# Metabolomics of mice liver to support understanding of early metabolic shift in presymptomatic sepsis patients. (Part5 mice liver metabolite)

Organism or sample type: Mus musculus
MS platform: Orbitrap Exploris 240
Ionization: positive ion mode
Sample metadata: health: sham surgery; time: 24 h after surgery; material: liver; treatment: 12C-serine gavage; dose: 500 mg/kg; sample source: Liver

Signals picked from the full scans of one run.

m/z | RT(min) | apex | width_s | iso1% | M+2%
292.285 | 9.06 | 6.8e5 | 3 | - | -
275.258 | 9.06 | 6.7e5 | 4 | - | -
381.304 | 9.06 | 3.9e5 | 3 | - | -
659.482 | 9.06 | 2.1e5 | 20 | 88 | -
141.102 | 9.06 | 1.9e5 | 78 | - | -
415.248 | 9.07 | 3.1e5 | 6 | - | -
163.112 | 9.07 | 1.9e5 | 7 | - | -
316.321 | 9.07 | 1.8e5 | 3 | - | -
782.570 | 9.07 | 1.7e5 | 18 | - | -
396.240 | 9.07 | 1.4e5 | 3 | - | -
719.492 | 9.08 | 9.1e5 | 3 | 37 | -
397.237 | 9.08 | 5.8e5 | 7 | 27 | -
392.281 | 9.08 | 5.4e5 | 5 | - | -
357.244 | 9.08 | 4.8e5 | 5 | - | -
675.700 | 9.08 | 3.5e5 | 8 | - | -
375.255 | 9.08 | 3.1e5 | 3 | - | -
727.478 | 9.08 | 2.6e5 | 4 | - | -
406.297 | 9.08 | 2.6e5 | 5 | - | -
411.253 | 9.08 | 2.0e5 | 3 | - | -
131.070 | 9.08 | 1.9e5 | 5 | - | -
710.234 | 9.08 | 1.4e5 | 4 | - | -
123.092 | 9.08 | 1.4e5 | 20 | - | -
226.951 | 9.09 | 2.0e5 | 24 | - | -
450.825 | 9.09 | 1.7e5 | 22 | - | -
217.106 | 9.09 | 1.4e5 | 17 | - | -
321.167 | 9.11 | 6.3e5 | 3 | - | -
324.274 | 9.11 | 1.5e5 | 7 | - | -
297.082 | 9.12 | 3.8e5 | 4 | - | -
592.128 | 9.12 | 2.1e5 | 3 | - | -
145.967 | 9.12 | 1.4e5 | 60 | - | -
200.201 | 9.13 | 1.2e6 | 4 | - | -
792.251 | 9.13 | 1.5e5 | 3 | - | -
416.367 | 9.14 | 1.5e6 | 4 | 31 | -
363.320 | 9.14 | 3.7e5 | 3 | - | -
421.323 | 9.14 | 3.3e5 | 3 | - | -
698.264 | 9.14 | 2.2e5 | 7 | - | -
425.363 | 9.15 | 1.3e5 | 5 | - | -
247.227 | 9.17 | 8.2e5 | 6 | - | -
886.293 | 9.17 | 6.5e5 | 10 | - | -
423.242 | 9.17 | 6.1e5 | 3 | - | -
467.205 | 9.17 | 3.4e5 | 3 | - | -
749.556 | 9.17 | 3.1e5 | 6 | - | -
746.930 | 9.17 | 2.5e5 | 7 | - | -
712.081 | 9.17 | 2.1e5 | 3 | - | -
186.149 | 9.17 | 1.4e5 | 7 | - | -
678.339 | 9.17 | 1.3e5 | 7 | - | -
421.223 | 9.18 | 1.3e6 | 3 | - | -
416.268 | 9.18 | 1.2e6 | 3 | - | -
485.811 | 9.18 | 9.6e5 | 3 | - | -
319.284 | 9.18 | 8.4e5 | 3 | - | -
459.179 | 9.18 | 7.4e5 | 3 | - | -
503.822 | 9.18 | 5.2e5 | 3 | - | -
255.232 | 9.18 | 3.6e5 | 11 | - | -
747.667 | 9.18 | 3.3e5 | 10 | - | -
790.313 | 9.18 | 2.8e5 | 4 | - | -
834.098 | 9.19 | 7.6e5 | 12 | - | -
710.435 | 9.19 | 4.2e5 | 14 | - | -
835.390 | 9.19 | 3.3e5 | 12 | - | -
742.718 | 9.19 | 3.0e5 | 7 | - | -
784.149 | 9.19 | 2.6e5 | 6 | - | -
705.885 | 9.19 | 2.5e5 | 5 | - | -
226.141 | 9.19 | 1.5e5 | 5 | - | -
291.253 | 9.20 | 1.3e6 | 8 | 17 | -
308.280 | 9.20 | 5.7e5 | 8 | - | -
747.772 | 9.20 | 5.4e5 | 7 | - | -
835.567 | 9.20 | 4.3e5 | 14 | - | -
789.259 | 9.20 | 4.2e5 | 10 | - | -
326.378 | 9.20 | 3.3e5 | 3 | - | -
750.611 | 9.20 | 3.0e5 | 3 | - | -
790.479 | 9.20 | 2.7e5 | 8 | - | -
711.979 | 9.20 | 2.5e5 | 6 | - | -
484.384 | 9.20 | 2.3e5 | 7 | - | -
528.411 | 9.20 | 1.9e5 | 7 | - | -
787.983 | 9.21 | 1.3e6 | 9 | - | -
746.405 | 9.21 | 1.3e6 | 10 | - | -
788.205 | 9.21 | 1.1e6 | 9 | 34 | -
834.510 | 9.21 | 7.3e5 | 8 | - | -
886.417 | 9.21 | 6.7e5 | 8 | - | -
746.827 | 9.21 | 5.7e5 | 5 | - | -
747.878 | 9.21 | 5.6e5 | 5 | - | -
352.306 | 9.21 | 5.5e5 | 6 | - | -
335.279 | 9.21 | 5.1e5 | 9 | - | -
834.628 | 9.21 | 2.7e5 | 12 | - | -
440.358 | 9.21 | 2.6e5 | 7 | - | -
387.274 | 9.21 | 2.2e5 | 6 | - | -
886.726 | 9.21 | 2.1e5 | 5 | - | -
751.768 | 9.21 | 2.0e5 | 5 | - | -
685.436 | 9.21 | 1.7e5 | 7 | - | -
422.311 | 9.21 | 1.7e5 | 3 | - | -
637.970 | 9.21 | 1.7e5 | 7 | - | -
273.185 | 9.23 | 1.3e6 | 5 | - | -
709.235 | 9.23 | 1.2e6 | 9 | - | -
709.185 | 9.23 | 1.0e6 | 9 | - | -
834.393 | 9.23 | 6.7e5 | 13 | - | -
886.228 | 9.23 | 5.9e5 | 9 | - | -
834.039 | 9.23 | 5.2e5 | 9 | - | -
747.612 | 9.23 | 4.8e5 | 7 | - | -
396.332 | 9.23 | 3.5e5 | 8 | - | -
267.925 | 9.23 | 1.5e5 | 7 | - | -
746.458 | 9.24 | 1.1e6 | 9 | - | -
789.095 | 9.24 | 7.4e5 | 4 | - | -
787.759 | 9.24 | 6.1e5 | 11 | 99 | -
709.085 | 9.24 | 5.8e5 | 14 | - | -
675.510 | 9.24 | 5.5e5 | 14 | - | -
742.930 | 9.24 | 4.7e5 | 3 | - | -
791.089 | 9.24 | 4.1e5 | 6 | - | -
705.732 | 9.24 | 4.1e5 | 9 | - | -
945.309 | 9.24 | 3.9e5 | 10 | - | -
830.155 | 9.24 | 3.9e5 | 12 | - | -
710.688 | 9.24 | 3.9e5 | 5 | - | -
791.530 | 9.24 | 2.3e5 | 6 | - | -
709.335 | 9.25 | 1.1e6 | 10 | 37 | -
746.773 | 9.25 | 1.0e6 | 7 | - | -
788.315 | 9.25 | 1.0e6 | 3 | 60 | -
789.370 | 9.25 | 5.9e5 | 8 | 47 | -
837.448 | 9.25 | 5.5e5 | 5 | - | -
709.034 | 9.25 | 5.1e5 | 7 | 121 | -
710.384 | 9.25 | 5.1e5 | 6 | - | -
945.443 | 9.25 | 4.8e5 | 10 | - | -
711.882 | 9.25 | 4.0e5 | 7 | - | -
744.247 | 9.25 | 3.6e5 | 4 | - | -
835.626 | 9.25 | 3.5e5 | 12 | - | -
835.684 | 9.25 | 3.2e5 | 12 | - | -
791.145 | 9.25 | 2.8e5 | 5 | - | -
749.508 | 9.25 | 2.8e5 | 11 | - | -
838.857 | 9.25 | 2.1e5 | 5 | - | -
834.334 | 9.26 | 1.2e6 | 9 | - | -
394.280 | 9.26 | 1.2e6 | 5 | 28 | -
787.815 | 9.26 | 9.1e5 | 9 | 128 | -
834.568 | 9.26 | 7.0e5 | 6 | - | -
886.479 | 9.26 | 6.9e5 | 12 | 72 | -
746.352 | 9.26 | 6.5e5 | 10 | - | -
675.652 | 9.26 | 6.4e5 | 7 | 47 | -
783.980 | 9.26 | 4.9e5 | 7 | - | -
749.400 | 9.26 | 4.7e5 | 9 | - | -
789.149 | 9.26 | 4.7e5 | 13 | - | -
788.369 | 9.26 | 4.6e5 | 7 | - | -
837.389 | 9.26 | 4.5e5 | 6 | - | -
945.508 | 9.26 | 4.2e5 | 7 | - | -
323.200 | 9.26 | 4.1e5 | 4 | - | -
790.979 | 9.26 | 4.1e5 | 10 | - | -
710.233 | 9.26 | 3.9e5 | 5 | - | -
790.866 | 9.26 | 3.3e5 | 9 | - | -
945.645 | 9.26 | 3.2e5 | 10 | - | -
415.210 | 9.26 | 3.2e5 | 5 | - | -
83.085 | 9.26 | 3.0e5 | 6 | - | -
750.770 | 9.26 | 2.5e5 | 3 | - | -
748.771 | 9.26 | 2.2e5 | 7 | - | -
834.275 | 9.27 | 1.5e6 | 9 | - | -
746.668 | 9.27 | 1.4e6 | 7 | - | -
709.285 | 9.27 | 1.4e6 | 9 | - | -
292.248 | 9.27 | 1.3e6 | 4 | - | -
834.216 | 9.27 | 1.3e6 | 5 | - | -
746.721 | 9.27 | 1.2e6 | 12 | 52 | -
487.231 | 9.27 | 1.2e6 | 5 | 19 | -
465.249 | 9.27 | 1.1e6 | 3 | - | -
834.454 | 9.27 | 1.1e6 | 6 | 31 | -
886.355 | 9.27 | 1.0e6 | 5 | - | -
363.311 | 9.27 | 9.4e5 | 3 | - | -
709.134 | 9.27 | 8.3e5 | 10 | - | -
945.377 | 9.27 | 7.1e5 | 5 | - | -
748.825 | 9.27 | 6.9e5 | 2 | - | -
886.541 | 9.27 | 6.2e5 | 9 | - | -
749.296 | 9.27 | 5.8e5 | 6 | - | -
746.880 | 9.27 | 5.1e5 | 4 | - | -
203.086 | 9.27 | 4.9e5 | 7 | - | -
675.557 | 9.27 | 4.8e5 | 10 | - | -
792.591 | 9.27 | 4.8e5 | 87 | 56 | -
109.101 | 9.27 | 4.6e5 | 5 | - | -
95.085 | 9.27 | 4.6e5 | 4 | - | -
788.425 | 9.27 | 4.4e5 | 5 | - | -
787.704 | 9.27 | 4.0e5 | 5 | - | -
784.035 | 9.27 | 3.9e5 | 9 | - | -
791.033 | 9.27 | 3.9e5 | 12 | - | -
318.244 | 9.27 | 3.9e5 | 3 | - | -
886.102 | 9.27 | 3.8e5 | 5 | 128 | -
830.035 | 9.27 | 3.7e5 | 9 | - | -
301.218 | 9.27 | 3.6e5 | 3 | - | -
372.348 | 9.27 | 3.5e5 | 3 | - | -
503.205 | 9.27 | 3.3e5 | 3 | - | -
306.264 | 9.27 | 3.3e5 | 3 | - | -
837.681 | 9.27 | 3.1e5 | 7 | - | -
201.185 | 9.27 | 2.9e5 | 3 | - | -
790.921 | 9.27 | 2.9e5 | 12 | - | -
675.748 | 9.27 | 2.8e5 | 9 | - | -
747.930 | 9.27 | 2.6e5 | 12 | - | -
637.469 | 9.27 | 2.5e5 | 20 | - | -
829.921 | 9.27 | 2.4e5 | 7 | - | -
705.932 | 9.27 | 2.2e5 | 8 | - | -
203.081 | 9.27 | 1.9e5 | 14 | - | -
123.117 | 9.27 | 1.7e5 | 7 | - | -
834.156 | 9.28 | 1.3e6 | 8 | - | -
709.385 | 9.28 | 1.2e6 | 7 | - | -
675.605 | 9.28 | 8.7e5 | 3 | - | -
709.584 | 9.28 | 5.4e5 | 5 | 66 | -
886.166 | 9.28 | 5.1e5 | 7 | 142 | -
745.509 | 9.28 | 4.7e5 | 7 | - | -
310.238 | 9.28 | 4.3e5 | 3 | - | -
835.510 | 9.28 | 4.1e5 | 12 | - | -
747.826 | 9.28 | 3.6e5 | 9 | - | -
